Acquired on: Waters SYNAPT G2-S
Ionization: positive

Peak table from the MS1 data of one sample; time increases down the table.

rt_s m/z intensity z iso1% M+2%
800 523.395 4.1e2 - - -
800 992.712 3.9e2 - - -
802 769.533 4.4e2 - - -
802 606.551 3.8e2 - - -
805 187.099 4.8e2 - - -
805 147.066 4.7e2 - - -
805 457.288 4.1e2 - - -
807 166.097 4.1e2 - - -
809 215.126 4.8e2 - - -
809 83.060 4.5e2 - - -
809 154.097 4.4e2 - - -
809 214.107 4.0e2 - - -
811 762.617 4.8e2 - - -
811 803.568 4.6e2 - - -
811 745.559 4.4e2 - - -
811 910.714 3.6e2 - - -
811 973.658 3.3e2 - - -
813 745.587 4.5e2 - - -
813 963.686 3.9e2 - - -
816 949.667 4.6e2 - - -
816 120.055 4.4e2 - - -
816 912.635 4.1e2 - - -
816 1003.661 3.9e2 - - -
819 786.585 4.7e2 - - -
819 788.601 4.4e2 - - -
819 519.365 3.5e2 - - -
823 507.400 4.8e2 - - -
823 671.557 4.7e2 - - -
823 68.049 4.3e2 - - -
823 759.601 4.2e2 - - -
823 144.982 4.0e2 - - -
823 232.154 3.9e2 - - -
825 868.607 4.7e2 - - -
825 229.118 4.5e2 - - -
825 718.541 4.2e2 - - -
825 146.071 3.3e2 - - -
827 735.521 4.6e2 - - -
827 187.096 4.5e2 - - -
827 258.145 3.8e2 - - -
827 259.166 3.7e2 - - -
829 750.617 4.8e2 - - -
829 743.528 4.2e2 - - -
829 230.139 4.1e2 - - -
832 931.695 4.8e2 - - -
832 791.572 4.5e2 - - -
832 479.371 4.4e2 - - -
832 537.485 4.3e2 - - -
832 744.513 3.8e2 - - -
834 630.614 4.6e2 - - -
836 734.593 4.6e2 - - -
836 573.484 4.2e2 - - -
836 612.178 4.1e2 - - -
838 895.666 4.1e2 - - -
841 753.565 4.8e2 - - -
841 635.639 3.6e2 - - -
844 879.661 4.8e2 - - -
846 774.530 4.4e2 - - -
848 668.527 4.8e2 - - -
848 836.654 4.5e2 - - -
848 927.665 4.2e2 - - -
848 800.580 3.6e2 - - -
850 599.500 4.6e2 - - -
852 1025.691 4.8e2 - - -
854 900.682 4.6e2 - - -
854 763.535 3.9e2 - - -
